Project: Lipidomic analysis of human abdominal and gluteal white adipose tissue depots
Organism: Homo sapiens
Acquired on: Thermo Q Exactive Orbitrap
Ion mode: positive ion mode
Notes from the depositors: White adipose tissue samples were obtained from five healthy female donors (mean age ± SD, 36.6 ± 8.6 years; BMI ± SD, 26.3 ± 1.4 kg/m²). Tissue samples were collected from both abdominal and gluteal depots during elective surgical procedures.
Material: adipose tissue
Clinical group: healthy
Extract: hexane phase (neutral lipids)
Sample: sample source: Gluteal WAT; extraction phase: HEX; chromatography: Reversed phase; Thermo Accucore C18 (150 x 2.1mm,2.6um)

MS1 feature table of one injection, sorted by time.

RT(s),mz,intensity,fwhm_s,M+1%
1961,310.9132,2.6e5,11,-
1961,408.9201,2.5e5,24,-
1961,980.7702,2.4e5,11,-
1961,399.1787,2.4e5,16,-
1961,476.9080,1.9e5,24,-
1961,1048.7575,1.8e5,11,-
1961,544.8952,1.8e5,24,-
1961,917.7991,1.5e5,51,-
1961,257.1472,1.3e5,11,-
1961,261.1313,1.2e5,13,-
1961,346.0099,9.0e4,11,-
1961,860.7707,7.9e4,13,-
1964,272.9449,3.4e5,24,-
1964,340.9300,1.9e5,155,-
1966,612.8824,1.3e5,19,-
1966,816.8459,1.2e5,11,-
1966,292.1719,1.1e5,16,-
1966,680.8696,1.1e5,16,-
1966,748.8570,1.0e5,11,-
1966,314.0981,8.5e4,11,-
1966,258.1108,7.6e4,13,-
1969,510.8159,1.9e5,16,-
1969,578.8036,1.5e5,13,-
1969,646.7898,1.2e5,13,-
1969,714.7784,1.1e5,11,-
1969,550.8527,1.1e5,16,-
1969,252.1601,9.6e4,35,-
1969,618.8404,8.2e4,13,-
1969,686.8272,7.9e4,11,-
1969,252.1236,5.4e4,41,-
1969,453.8618,5.1e4,13,-
1972,306.8524,4.0e5,22,-
1972,374.8401,2.7e5,19,-
1972,442.8279,2.5e5,16,-
1972,560.8727,1.1e5,24,-
1972,254.1393,1.1e5,46,-
1972,482.8652,1.0e5,16,-
1972,516.7725,7.2e4,11,-
1972,638.2054,6.3e4,24,-
1972,647.2112,5.4e4,35,-
1972,652.7479,5.4e4,11,-
1972,611.7899,5.3e4,16,-
1972,317.8861,4.3e4,16,-
1974,284.8705,3.1e5,22,-
1974,424.8979,1.9e5,24,-
1974,346.8893,1.5e5,22,-
1974,492.8855,1.5e5,19,-
1974,414.8775,1.3e5,22,-
1974,566.8299,1.3e5,16,-
1974,426.8024,1.0e5,16,-
1974,634.8173,1.0e5,13,-
1974,448.7845,8.5e4,13,-
1974,615.7258,7.9e4,36,-
1974,702.8044,6.8e4,11,-
1974,682.4323,6.4e4,44,-
1974,647.0104,6.4e4,30,-
1974,655.8160,6.2e4,33,-
1974,322.8264,6.0e4,16,-
1974,638.4058,5.7e4,33,-
1974,556.8093,5.7e4,11,-
1974,488.8223,5.6e4,11,-
1974,664.8220,5.6e4,19,-
1974,844.7393,5.5e4,30,-
1974,586.3756,5.5e4,44,-
1974,673.6269,5.1e4,44,-
1974,717.6531,5.1e4,47,-
1974,708.6465,5.1e4,33,-
1974,601.2174,5.0e4,38,-
1974,629.6001,4.8e4,16,-
1974,691.2376,4.7e4,30,-
1974,665.0223,4.7e4,16,-
1974,615.8931,4.2e4,63,-
1974,804.2544,3.6e4,16,-
1974,603.1847,3.3e4,19,-
1977,430.8546,2.2e5,24,-
1977,262.8886,2.2e5,33,-
1977,498.8422,1.7e5,19,-
1977,278.9015,1.5e5,27,-
1977,404.8202,1.5e5,19,-
1977,382.8381,1.5e5,22,-
1977,352.8458,1.1e5,22,-
1977,504.7989,1.0e5,19,-
1977,572.7865,8.0e4,14,-
1977,420.8343,7.6e4,14,-
1977,637.7384,6.0e4,60,-
1977,608.2205,5.9e4,97,-
1977,623.0626,5.7e4,116,-
1977,629.4006,5.6e4,41,-
1977,690.8347,5.4e4,19,-
1977,735.0634,5.3e4,22,-
1977,510.7553,5.2e4,16,-
1977,656.0161,5.2e4,38,-
1977,630.5675,5.2e4,92,-
1977,571.5324,5.0e4,19,-
1977,620.5949,4.9e4,16,-
1977,637.9057,4.2e4,44,-
1977,848.2809,4.0e4,22,-
1980,436.8110,1.3e5,22,-
1980,470.8918,6.6e4,27,-
1980,644.9086,6.6e4,105,-
1980,544.8360,6.4e4,19,-
1980,691.0372,6.2e4,33,-
1980,601.0503,5.7e4,44,-
1980,330.8635,5.6e4,25,-
1980,270.9717,5.6e4,36,-
1980,682.2317,5.3e4,46,-
1980,578.8702,5.0e4,52,68
1980,612.8231,4.8e4,14,-
1980,538.8791,4.7e4,22,-
1980,700.0424,4.7e4,60,-
1980,652.2468,4.5e4,73,-
1980,550.7920,3.9e4,16,-
1980,432.3333,3.3e4,14,-
1980,819.7289,3.3e4,27,-
1983,368.8231,2.1e5,30,-
1983,476.8486,8.4e4,22,-
1983,664.6207,6.5e4,44,-
1983,628.8006,5.7e4,22,-
1983,615.5582,5.7e4,63,-
1983,566.7696,5.6e4,30,-
1983,586.2076,5.5e4,49,-
1983,482.8055,4.9e4,19,-
1983,726.2577,4.4e4,44,-
1983,562.7164,4.1e4,11,-
1983,540.7348,3.7e4,16,-
1983,696.7883,3.4e4,11,-
1983,300.8445,3.1e4,11,-
1983,313.2576,3.0e4,68,-
1985,346.8411,1.2e5,36,-
1985,402.9034,9.3e4,63,-
1985,408.8608,7.5e4,30,-
1985,579.0369,5.5e4,36,-
1985,699.8420,5.3e4,68,-
1985,634.7571,4.1e4,11,-
1985,593.8798,4.1e4,33,-
1985,906.8456,4.0e4,114,-
1985,414.8174,3.8e4,27,-
1985,622.7290,3.7e4,27,-
1985,743.8688,3.6e4,25,-
1985,310.8528,3.5e4,95,-
1985,341.8622,3.4e4,27,-
1985,357.3008,2.7e4,22,-
1988,334.9155,1.2e5,73,-
1988,420.7842,8.4e4,30,-
1988,498.7819,7.1e4,41,-
1988,398.8025,6.7e4,36,-
1988,518.7527,3.7e4,11,-
1988,770.2842,3.7e4,36,-
1988,316.9292,2.9e4,38,-
1991,338.9116,5.7e4,60,-
1991,532.8625,4.6e4,60,-
1991,667.0896,4.2e4,60,-
1991,381.8993,3.9e4,41,-
1991,376.8211,3.8e4,30,-
1991,384.7971,3.4e4,14,-
1991,608.5271,2.9e4,19,-
1993,430.7938,1.2e5,55,-
1993,280.9938,4.0e4,38,-
1993,606.8043,3.6e4,41,-
1993,400.9298,3.5e4,27,-
1993,266.9280,3.5e4,30,-
1993,717.8542,3.1e4,27,-
1993,530.8885,2.9e4,22,-
1993,253.1440,2.9e4,54,-
1993,272.2308,2.6e4,14,-
1996,300.0247,6.9e4,57,-
1996,417.8479,4.3e4,27,-
1996,264.9672,3.3e4,44,-
1996,315.9086,3.2e4,38,-
1996,436.8792,2.8e4,27,-
1999,464.8743,7.3e4,79,-
1999,593.5455,5.9e4,63,-
1999,307.9547,5.5e4,63,-
1999,326.9858,5.4e4,79,-
1999,348.9199,4.8e4,103,-
1999,313.9111,4.7e4,38,-
1999,357.9556,4.6e4,60,-
1999,628.7398,3.0e4,27,-
2002,292.9427,5.8e4,70,-
2002,376.8717,4.2e4,44,-
2002,284.9387,3.7e4,46,-
2002,260.0019,3.4e4,54,-
2002,616.7664,3.1e4,41,-
2004,403.8327,5.8e4,68,-
2004,486.8085,4.1e4,84,-
2004,659.7518,3.9e4,38,-
2004,645.2436,3.7e4,47,-
2004,527.8346,3.6e4,73,-
2004,338.9246,3.0e4,30,-
2004,373.9689,2.8e4,22,-
2004,299.1857,2.7e4,19,-
2007,622.8961,6.0e4,79,-
2007,331.0027,4.2e4,36,-
2007,370.9154,4.1e4,84,-
2007,292.9862,3.7e4,62,-
2007,668.7752,3.0e4,25,-
2010,279.0329,5.1e4,81,-
2010,456.9441,4.6e4,60,-
2010,459.8477,3.4e4,59,-
2010,645.4154,3.3e4,27,-
